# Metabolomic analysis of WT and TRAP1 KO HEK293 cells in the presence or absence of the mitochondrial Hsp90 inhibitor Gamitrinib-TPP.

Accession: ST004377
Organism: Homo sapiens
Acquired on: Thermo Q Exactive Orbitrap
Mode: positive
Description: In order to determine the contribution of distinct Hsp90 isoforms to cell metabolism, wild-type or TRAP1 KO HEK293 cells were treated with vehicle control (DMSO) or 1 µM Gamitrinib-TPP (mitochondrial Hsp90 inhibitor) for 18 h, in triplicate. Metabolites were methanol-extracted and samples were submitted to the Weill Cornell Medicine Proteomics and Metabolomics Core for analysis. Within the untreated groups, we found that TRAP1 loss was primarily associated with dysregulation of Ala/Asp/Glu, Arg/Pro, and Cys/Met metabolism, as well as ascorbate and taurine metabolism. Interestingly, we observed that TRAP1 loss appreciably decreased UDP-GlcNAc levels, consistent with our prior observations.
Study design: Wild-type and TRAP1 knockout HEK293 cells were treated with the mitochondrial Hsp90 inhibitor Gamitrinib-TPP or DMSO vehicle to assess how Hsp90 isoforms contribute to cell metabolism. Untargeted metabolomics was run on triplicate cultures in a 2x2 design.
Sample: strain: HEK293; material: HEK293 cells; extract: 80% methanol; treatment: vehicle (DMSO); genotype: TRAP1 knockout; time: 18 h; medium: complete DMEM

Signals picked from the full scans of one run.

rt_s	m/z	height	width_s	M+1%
480	287.087	1.6e4	13	-
481	420.094	5.5e4	12	-
481	227.079	2.8e4	10	-
481	392.095	2.1e4	9	-
481	244.093	2.1e4	16	-
481	157.076	1.8e4	15	-
481	168.066	1.6e4	38	-
483	206.040	6.3e4	13	-
483	289.053	5.8e4	17	-
483	278.999	3.7e4	17	-
483	174.112	3.7e4	34	-
483	243.053	3.0e4	12	-
483	270.008	3.0e4	15	-
483	205.089	2.9e4	5	-
483	249.988	2.3e4	15	-
483	154.061	2.2e4	21	-
483	134.117	2.1e4	35	-
483	203.081	2.0e4	10	-
483	180.087	1.7e4	15	-
483	74.023	1.6e4	13	-
483	118.065	1.6e4	18	-
483	134.031	1.6e4	10	-
483	332.110	1.6e4	13	-
483	441.041	1.6e4	8	-
483	354.285	1.6e4	40	-
484	338.118	1.2e5	15	-
484	311.034	6.6e4	17	-
484	365.055	5.2e4	13	-
484	209.996	4.7e4	15	-
484	232.049	4.6e4	15	-
484	251.981	4.4e4	17	-
484	359.038	3.5e4	10	-
484	175.086	2.1e4	12	-
484	337.056	2.1e4	10	-
484	175.119	1.8e4	13	-
484	327.008	1.8e4	41	-
484	106.049	1.7e4	9	-
484	154.086	1.7e4	57	-
484	343.061	1.6e4	10	-
484	103.131	1.6e4	71	-
484	295.057	1.6e4	9	-
485	234.015	8.3e4	17	-
485	254.031	5.6e4	17	19
485	203.103	4.3e4	13	-
485	270.058	3.1e4	17	-
485	244.079	2.2e4	25	-
485	248.026	2.0e4	13	-
485	98.975	1.9e4	71	-
485	185.092	1.7e4	65	-
486	204.134	2.1e5	17	8
486	276.025	9.3e4	18	-
486	148.043	4.6e4	14	-
486	299.986	3.0e4	17	-
486	176.030	2.5e4	21	-
486	202.123	1.7e4	71	-
486	291.999	1.7e4	12	-
486	133.086	1.6e4	51	-
488	323.003	2.2e4	16	-
488	96.922	1.7e4	49	-
489	252.015	7.7e4	19	-
489	150.977	5.3e4	17	-
489	438.938	1.9e4	18	-
489	238.976	1.5e4	18	-
490	188.054	8.9e4	30	-
490	218.936	2.4e4	15	-
490	316.953	2.4e4	19	-
490	256.987	1.6e4	13	-
492	334.964	3.9e4	17	-
492	117.066	1.8e4	88	-
492	374.995	1.6e4	16	-
493	217.006	6.1e4	19	-
493	307.025	2.5e4	16	-
493	156.985	2.3e4	17	-
493	250.981	1.7e4	14	-
494	236.038	8.0e4	21	-
494	292.992	6.0e4	19	-
494	174.995	2.9e4	16	-
495	166.072	1.4e5	18	-
495	148.097	1.3e5	27	-
495	158.118	4.2e4	35	-
495	338.884	2.5e4	48	-
495	240.967	2.2e4	14	-
495	316.080	1.7e4	47	-
497	277.014	4.5e4	25	-
497	359.017	2.0e4	16	-
498	192.024	2.2e4	14	-
499	223.008	2.6e4	52	-
499	380.868	1.6e4	26	-
501	220.971	2.9e4	17	-
501	173.078	2.4e4	20	-
501	444.894	2.4e4	25	-
501	403.916	1.9e4	13	-
501	521.887	1.8e4	16	-
502	322.910	1.2e5	66	-
502	168.946	1.0e5	21	-
502	160.133	4.3e4	14	-
502	344.984	3.5e4	17	-
502	321.913	3.3e4	56	-
502	304.008	3.0e4	14	-
502	302.974	2.7e4	17	-
502	160.901	2.7e4	26	-
502	224.979	2.6e4	20	-
502	407.888	2.6e4	17	-
502	278.903	2.4e4	48	-
502	286.943	2.2e4	18	-
502	250.949	2.2e4	17	-
502	278.955	2.1e4	17	-
502	347.959	1.6e4	12	-
502	207.081	1.6e4	25	-
502	319.055	1.6e4	18	-
503	144.927	2.1e5	26	-
503	262.982	1.5e5	17	8
503	247.004	9.1e4	14	13
503	206.027	8.5e4	17	12
503	210.957	4.1e4	25	-
503	147.959	4.0e4	21	-
503	329.006	3.8e4	14	-
503	234.918	3.6e4	18	-
503	184.920	3.5e4	22	-
503	229.962	3.4e4	18	-
503	213.931	3.2e4	14	-
503	180.978	3.0e4	25	-
503	265.956	3.0e4	12	-
503	218.034	2.7e4	43	-
503	164.930	2.6e4	29	-
503	266.006	2.4e4	17	-
503	323.909	2.1e4	52	-
503	296.918	1.9e4	16	-
503	146.925	1.8e4	46	-
503	163.933	1.7e4	17	-
503	232.937	1.7e4	13	-
503	190.020	1.6e4	14	-
503	344.892	1.6e4	17	-
505	148.993	1.1e5	25	-
505	186.995	1.1e5	25	-
505	189.970	6.8e4	18	-
505	179.994	3.7e4	31	-
505	226.988	3.2e4	26	-
505	158.081	3.0e4	78	-
505	237.979	1.9e4	46	-
505	404.913	1.7e4	22	-
505	202.943	1.5e4	21	-
506	224.128	1.1e5	17	-
506	225.029	4.2e4	22	-
506	165.925	2.9e4	21	-
506	304.899	2.7e4	68	-
507	192.944	4.1e4	20	-
507	227.069	1.7e4	46	-
509	107.967	1.8e5	26	-
509	320.039	5.4e4	9	-
509	123.941	4.1e4	23	-
509	220.009	2.7e4	8	-
509	268.014	2.0e4	7	-
509	287.020	1.7e4	8	-
510	279.063	9.8e4	12	-
510	244.053	7.6e4	10	-
510	202.043	6.6e4	9	-
510	247.028	6.4e4	9	-
510	263.085	5.8e4	12	-
510	241.103	5.6e4	14	-
510	228.098	2.0e4	22	-
510	323.013	1.8e4	7	-
510	216.123	1.7e4	41	-
510	230.231	1.6e4	59	-
511	178.024	4.5e4	14	-
511	217.118	4.2e4	14	-
511	242.037	3.9e4	10	-
511	314.138	3.2e4	9	-
511	301.111	3.1e4	8	-
511	155.081	2.7e4	120	-
511	336.120	2.6e4	6	-
511	262.091	2.2e4	8	-
511	284.045	1.8e4	7	-
511	278.029	1.8e4	7	-
511	122.060	1.8e4	72	-
511	377.097	1.7e4	5	-
513	187.108	1.1e5	14	-
513	120.966	5.3e4	329	-
513	257.081	5.2e4	13	-
513	245.012	5.2e4	8	-
513	299.095	4.8e4	9	-
513	200.027	4.6e4	9	-
513	312.122	4.4e4	10	-
513	353.099	2.2e4	9	-
513	217.993	1.8e4	6	-
513	331.117	1.6e4	8	-
513	229.155	1.6e4	51	-
513	315.140	1.6e4	6	-
514	118.081	1.5e5	9	-
514	96.081	4.4e4	14	-
514	198.087	4.1e4	16	-
514	297.080	3.6e4	9	-
514	118.093	3.3e4	15	-
514	277.047	3.2e4	25	-
514	444.102	1.7e4	7	-
514	139.075	1.7e4	30	-
514	208.069	1.7e4	9	-
514	261.069	1.6e4	8	-
515	186.087	2.4e5	14	10
515	410.015	6.7e4	21	-
515	313.074	4.9e4	9	-
515	422.120	4.3e4	9	-
515	348.084	4.0e4	10	-
515	239.087	3.9e4	20	-
515	288.203	3.6e4	14	-
515	396.036	3.6e4	8	-
515	214.039	3.2e4	19	-
515	117.078	3.1e4	9	-
515	200.049	3.1e4	15	-
515	274.965	2.8e4	27	-
515	244.079	2.1e4	20	-
515	153.065	1.9e4	45	-
516	311.059	1.8e5	17	13
516	258.991	1.5e5	25	-
516	219.097	1.1e5	16	-
516	406.143	4.1e4	11	-
516	246.108	3.5e4	16	-
516	426.122	3.4e4	14	-
516	374.054	3.3e4	9	-
516	561.040	2.8e4	5	-
516	109.076	1.8e4	46	-
516	448.104	1.7e4	9	-
516	147.113	1.7e4	15	-
516	131.090	1.6e4	24	-
518	156.102	2.4e5	16	9
518	119.083	8.0e4	18	-
518	327.158	7.2e4	16	-
518	116.088	5.1e4	6	-
518	400.139	4.6e4	10	-
518	139.018	4.4e4	42	-
518	263.061	2.7e4	14	-
518	426.109	2.1e4	7	-
518	402.154	2.0e4	9	-
518	257.053	1.8e4	7	-
519	157.097	1.7e5	14	-
519	118.082	1.7e5	14	-
519	241.079	1.4e5	12	-
519	159.113	1.2e5	14	-
519	116.077	1.2e5	12	-
519	255.065	1.0e5	20	-
519	250.051	8.8e4	19	-
519	326.102	8.4e4	14	26
519	398.123	8.2e4	14	19
519	176.008	6.2e4	15	-
519	201.061	5.9e4	12	-
519	420.104	3.9e4	15	-
519	384.161	3.7e4	9	-
519	414.118	3.0e4	10	-
519	613.106	2.9e4	12	-
519	758.114	2.7e4	10	-
519	456.065	2.5e4	14	-
519	389.949	1.8e4	11	-
519	398.140	1.5e4	10	-
520	138.052	1.8e5	14	-
520	289.077	1.5e5	12	-
520	324.086	1.4e5	15	13
520	462.083	1.3e5	14	15
520	404.140	1.1e5	14	18
520	434.084	8.0e4	15	-
520	591.128	7.9e4	12	-
520	373.975	7.4e4	20	-
520	404.127	6.8e4	10	-
520	549.148	6.6e4	11	-
520	412.102	6.1e4	12	-
520	338.013	4.6e4	10	-
520	607.090	4.4e4	12	-
520	382.145	4.0e4	12	-
520	119.092	3.2e4	15	-
520	533.170	2.5e4	6	-
520	253.116	2.4e4	10	-
520	308.109	2.3e4	15	-
520	119.093	2.2e4	14	-
520	205.118	1.8e4	12	-
520	440.089	1.6e4	10	-
521	231.134	9.9e4	11	-
521	154.026	7.6e4	12	-
521	569.130	5.2e4	11	50
521	621.070	5.2e4	12	-
521	700.172	4.3e4	10	-
521	563.127	3.1e4	12	-
521	267.095	3.0e4	9	-
521	118.094	2.3e4	12	-
521	245.149	2.3e4	16	-
521	342.015	2.2e4	12	-
521	125.082	2.2e4	28	-
521	503.018	2.1e4	11	-
521	319.021	2.1e4	14	-
521	143.118	1.5e4	40	-
522	440.101	1.9e5	14	16
522	454.080	1.0e5	12	22
522	585.108	6.4e4	12	-
522	492.037	5.4e4	14	-
522	385.101	4.5e4	19	-
522	605.090	4.3e4	12	-
522	344.070	3.6e4	15	-
522	736.133	3.1e4	11	-
522	396.125	2.8e4	12	-
522	193.058	2.5e4	14	-
522	527.165	2.4e4	6	-
522	123.100	2.3e4	122	-
522	194.048	1.7e4	16	-
522	130.061	1.6e4	51	-
524	189.987	2.0e5	18	-
524	192.074	1.1e5	15	-
524	239.106	6.7e4	19	-
524	772.094	4.6e4	11	-
524	451.952	4.2e4	23	-
524	175.119	3.5e4	24	-
524	418.107	3.3e4	12	-
524	372.978	3.0e4	12	-
525	476.062	2.5e5	16	18
525	627.087	1.9e5	14	27
525	160.097	1.5e5	19	-
525	319.030	5.2e4	12	-
525	338.065	5.1e4	14	-
525	448.063	5.1e4	14	-
525	778.112	4.6e4	11	-
525	253.067	4.0e4	19	-
525	310.071	3.3e4	20	-
525	599.087	2.4e4	12	-
525	426.082	2.2e4	5	-
525	365.063	1.9e4	19	-
525	153.102	1.6e4	27	-
525	183.025	1.5e4	21	-
525	357.060	1.5e4	8	-
526	130.050	2.3e5	20	8
526	171.095	2.1e5	24	12
526	117.068	1.9e5	9	-
526	341.012	1.8e5	16	-
526	360.047	9.0e4	18	-
526	643.061	4.4e4	14	-
526	346.068	3.6e4	18	-
526	294.093	3.6e4	18	-
526	432.086	2.2e4	8	-
526	219.019	2.2e4	21	-
526	214.056	2.0e4	22	-
526	135.066	1.7e4	21	-
526	610.184	1.5e4	77	-
527	158.092	1.3e5	15	-
527	269.044	9.1e4	20	-
527	171.076	4.0e4	34	-
527	241.154	3.5e4	15	-
527	347.020	2.8e4	15	-
527	235.080	2.1e4	72	-
527	152.032	2.1e4	16	-
527	495.959	1.9e4	20	-
527	191.986	1.7e4	11	-
527	236.073	1.7e4	13	-
529	203.139	9.7e4	17	-
529	190.107	6.2e4	25	-
529	262.128	6.0e4	22	-
529	152.071	5.1e4	35	-
529	261.088	2.7e4	18	-
529	133.086	1.9e4	22	-
529	147.076	1.8e4	17	-
530	334.093	1.4e5	17	13
530	382.996	3.3e4	13	-
530	110.060	2.7e4	114	-
530	401.024	2.5e4	14	-
530	470.045	1.9e4	14	-
531	195.996	9.9e4	16	-
531	187.058	1.7e4	13	-
531	282.119	1.7e4	22	-
531	265.177	1.5e4	17	-
533	143.082	5.3e4	37	-
533	291.026	5.3e4	15	-
533	211.970	4.5e4	14	-
533	332.002	3.1e4	13	-
533	409.020	2.6e4	14	-
533	187.144	2.5e4	37	-
533	316.025	2.4e4	14	-
533	227.043	1.7e4	19	-
533	212.072	1.6e4	16	-
534	312.111	2.5e5	18	13
534	256.017	1.2e5	13	-
534	214.006	8.3e4	13	-
534	231.972	4.8e4	12	-
534	356.075	4.5e4	18	-
534	271.990	2.5e4	17	-
534	249.016	2.4e4	15	-
534	275.049	2.2e4	12	-
534	161.092	2.1e4	30	-
534	341.978	1.8e4	10	-
534	280.973	1.7e4	8	-
534	233.969	1.7e4	9	-
534	227.114	1.7e4	14	-
534	200.027	1.6e4	10	-
535	279.978	4.5e4	12	-
535	277.999	1.9e4	10	-
537	246.181	2.6e4	10	-
537	354.077	2.3e4	13	-
537	343.048	2.1e4	12	-
537	82.945	1.8e4	17	-
538	172.060	1.9e4	17	-
538	323.909	1.9e4	8	-
539	211.069	2.0e5	22	-
539	229.155	1.0e5	16	13
539	247.004	8.3e4	53	-
539	309.138	2.8e4	16	-
539	223.008	2.2e4	21	-
